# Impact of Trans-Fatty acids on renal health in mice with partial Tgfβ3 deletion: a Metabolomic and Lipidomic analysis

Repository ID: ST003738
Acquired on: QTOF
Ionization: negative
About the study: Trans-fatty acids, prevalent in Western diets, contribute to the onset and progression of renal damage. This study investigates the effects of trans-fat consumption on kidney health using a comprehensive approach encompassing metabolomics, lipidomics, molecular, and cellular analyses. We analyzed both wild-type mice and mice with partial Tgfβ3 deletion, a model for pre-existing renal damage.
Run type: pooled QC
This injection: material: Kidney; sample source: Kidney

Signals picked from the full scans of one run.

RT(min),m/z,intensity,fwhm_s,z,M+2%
9.42,263.867,1.1e3,112,-,-
9.43,135.902,3.1e3,39,-,-
9.43,552.268,2.9e3,14,-,-
9.43,495.324,2.6e3,11,1,-
9.43,564.252,2.5e3,13,1,-
9.43,611.321,2.3e3,8,1,-
9.43,353.202,2.3e3,250,-,-
9.43,90.905,2.1e3,58,-,-
9.43,473.284,2.0e3,23,1,-
9.43,531.239,1.8e3,11,1,47
9.43,906.596,1.7e3,11,1,-
9.43,529.238,1.5e3,11,-,-
9.43,94.917,1.4e3,68,-,-
9.43,288.936,1.2e3,178,-,-
9.43,130.888,1.2e3,23,-,-
9.43,195.913,1.1e3,43,-,-
9.43,677.208,1.1e3,11,-,-
9.43,313.078,1.1e3,132,-,-
9.43,861.673,1.0e3,11,1,-
9.45,560.215,3.4e3,17,1,-
9.45,930.940,3.3e3,149,1,-
9.45,92.920,3.2e3,376,-,-
9.45,221.948,3.0e3,233,-,-
9.45,338.874,2.6e3,35,-,-
9.45,485.274,2.5e3,11,1,-
9.45,562.297,1.6e3,12,1,-
9.45,426.968,1.5e3,21,-,-
9.45,144.992,1.5e3,15,-,-
9.45,792.492,1.4e3,19,1,-
9.45,554.264,1.3e3,13,1,-
9.45,406.862,1.1e3,36,-,-
9.45,563.332,1.0e3,11,-,-
9.45,974.932,1.0e3,62,-,-
9.45,597.306,1.0e3,12,-,-
9.45,635.410,1.0e3,15,-,-
9.45,530.240,1.0e3,12,-,-
9.45,131.951,9.9e2,113,-,-
9.47,548.187,2.2e3,17,-,-
9.47,420.844,1.8e3,110,-,-
9.47,554.223,1.4e3,14,1,-
9.47,525.239,1.1e3,8,-,-
9.47,93.035,1.1e3,63,-,-
9.48,114.988,2.6e3,326,-,-
9.48,242.944,2.0e3,305,-,-
9.48,916.622,1.5e3,15,-,-
9.48,138.907,1.2e3,90,-,-
9.48,137.900,1.0e3,46,-,-
9.50,546.189,2.1e3,17,-,-
9.50,218.868,1.7e3,380,-,-
9.53,262.859,1.7e3,288,-,-
9.53,176.952,1.4e3,72,-,-
9.57,740.487,1.2e3,22,1,-
9.63,151.894,1.1e3,71,-,-
9.65,174.878,1.5e3,71,-,-
9.65,326.904,1.1e3,41,-,-
9.67,874.588,1.2e3,20,1,-
9.72,920.595,2.7e3,21,1,-
9.78,745.049,1.2e3,248,-,-
9.83,798.528,2.9e3,20,1,21
9.83,170.871,1.1e3,99,-,-
9.85,754.077,3.7e3,296,-,-
9.85,304.914,2.7e3,452,-,-
9.87,742.502,1.5e3,15,1,-
9.90,726.117,1.1e3,78,-,-
9.92,244.973,1.2e3,115,-,-
9.93,842.549,1.2e3,59,1,-
9.98,326.905,1.1e3,45,-,-
10.02,255.011,3.6e3,230,-,-
10.02,844.486,2.0e3,13,1,-
10.02,117.932,1.2e3,231,-,-
10.03,830.555,1.5e3,39,1,-
10.03,651.104,1.4e3,27,-,-
10.03,221.975,1.2e3,37,-,-
10.03,727.116,1.1e3,57,-,-
10.05,899.529,1.1e3,16,-,-
10.05,369.012,1.0e3,233,-,-
10.07,356.030,3.0e3,164,-,-
10.07,429.048,2.5e3,168,-,-
10.08,118.942,1.1e3,228,-,-
10.10,744.048,1.7e3,245,-,-
10.12,180.900,2.0e3,205,-,-
10.15,558.233,2.5e3,12,1,61
10.17,568.262,2.2e3,13,1,48
10.20,549.338,2.1e3,13,1,-
10.20,972.587,1.4e3,14,1,-
10.20,858.594,1.3e3,15,1,-
10.20,957.512,1.0e3,15,1,-
10.21,226.998,2.0e3,175,-,-
10.21,281.967,1.1e3,29,-,-
10.28,561.339,1.2e3,14,-,-
10.30,746.045,1.4e3,104,-,-
10.30,292.982,1.0e3,36,-,-
10.31,570.236,1.0e3,10,-,-
10.33,580.262,1.1e3,12,-,-
10.36,1086.678,1.2e3,12,-,-
10.36,377.949,9.9e2,56,-,-
10.41,671.030,1.1e3,242,-,-
10.43,725.122,1.4e3,174,-,-
10.43,258.934,1.4e3,216,-,-
10.45,901.547,1.1e3,18,1,-
10.48,403.048,1.3e3,162,-,-
10.50,754.502,1.1e3,12,-,-
10.51,282.011,1.8e3,158,-,-
10.53,202.929,1.0e3,30,-,-
10.55,330.031,1.5e3,164,-,-
10.55,211.021,1.0e3,199,-,-
10.56,114.949,1.0e3,241,-,-
10.58,357.027,1.9e3,157,-,-
10.58,1038.656,1.5e3,14,1,35
10.58,160.842,1.4e3,171,-,-
10.58,288.936,1.4e3,129,-,-
10.60,1084.663,1.6e3,14,1,-
10.60,383.353,1.0e3,23,-,-
10.65,193.030,1.0e3,207,-,-
10.66,1271.748,1.2e3,13,1,-
10.68,1225.742,1.8e3,12,1,-
10.70,237.020,1.1e3,170,-,-
10.70,151.892,1.0e3,17,-,-
10.70,310.985,1.0e3,6,-,-
10.71,355.987,1.7e3,244,-,-
10.71,821.064,1.2e3,198,-,-
10.75,868.569,1.4e3,112,1,-
10.75,672.027,1.2e3,240,-,-
10.76,577.085,1.3e3,238,-,-
10.78,394.892,1.1e3,204,-,-
10.78,258.916,9.9e2,105,-,-
10.80,720.537,1.8e3,18,-,-
10.80,801.135,1.1e3,165,-,-
10.80,450.972,1.0e3,70,-,-
10.83,742.502,1.8e3,20,1,-
10.83,226.967,1.2e3,217,-,-
10.85,670.029,1.6e3,242,-,-
10.85,799.531,1.5e3,35,-,-
10.85,221.975,1.2e3,11,-,-
10.86,876.604,3.5e3,13,1,-
10.86,719.534,3.4e3,24,-,-
10.86,743.546,1.1e3,16,-,-
10.88,596.011,2.0e3,164,1,-
10.88,256.935,1.8e3,79,-,-
10.88,503.066,1.5e3,164,-,-
10.90,256.953,1.1e3,14,-,-
10.91,740.488,1.7e3,18,-,-
10.93,742.545,2.3e3,15,-,-
10.95,819.067,1.7e3,241,-,-
10.95,800.134,1.5e3,202,-,-
11.00,818.066,2.2e3,241,-,-
11.01,176.951,1.2e3,41,-,-
11.01,289.908,1.1e3,117,-,-
11.01,194.923,1.1e3,178,-,-
11.03,799.140,1.6e3,160,-,-
11.03,225.916,1.5e3,252,-,-
11.03,810.529,9.9e2,60,-,-
11.05,430.007,1.9e3,243,-,-
11.05,283.008,1.0e3,166,-,-
11.08,256.953,1.1e3,9,-,-
11.08,326.904,1.0e3,33,-,-
11.10,248.963,1.5e3,155,-,-
11.10,1023.664,1.3e3,12,-,-
11.11,451.969,1.2e3,136,-,-
11.15,1022.662,2.1e3,11,-,-
11.20,866.549,1.4e3,36,-,-
11.30,846.500,2.3e3,16,1,35
11.31,782.532,3.1e3,23,1,-
11.33,685.529,3.6e3,26,-,-
11.35,401.975,1.1e3,233,-,-
11.36,841.502,2.4e3,21,1,-
11.36,890.473,1.8e3,30,-,-
11.38,860.610,1.6e3,20,1,-
11.38,959.527,1.4e3,15,1,-
11.38,225.005,1.1e3,138,-,-
11.40,881.524,1.5e3,27,1,-
11.40,797.516,1.3e3,31,-,-
11.41,974.603,1.8e3,14,1,-
11.43,818.507,2.5e3,32,1,-
11.43,891.477,1.9e3,28,-,-
11.43,129.867,1.0e3,177,-,-
11.45,413.003,1.8e3,240,-,-
11.45,256.953,1.1e3,22,-,-
11.46,686.532,1.7e3,24,-,-
11.48,876.498,1.4e3,25,-,-
11.50,196.969,1.1e3,68,-,-
11.50,194.923,1.1e3,62,-,-
11.50,292.983,1.0e3,10,-,-
11.51,760.558,2.2e3,13,1,-
11.51,714.551,1.4e3,12,-,-
11.55,793.502,2.9e3,38,1,-
11.56,880.085,1.1e3,195,-,-
11.60,292.981,1.1e3,4,-,-
11.63,340.985,1.4e3,245,-,-
11.63,368.006,1.2e3,239,-,-
11.65,339.988,2.8e3,250,-,-
11.65,820.064,1.9e3,242,-,-
11.66,180.917,1.7e3,174,-,-
11.71,901.544,1.0e3,27,-,-
11.73,734.553,3.2e3,22,1,-
11.73,293.987,3.1e3,244,-,-
11.73,68.996,1.2e3,86,-,-
11.75,449.971,2.2e3,160,-,-
11.75,255.942,1.5e3,143,-,-
11.75,522.993,1.3e3,161,-,-
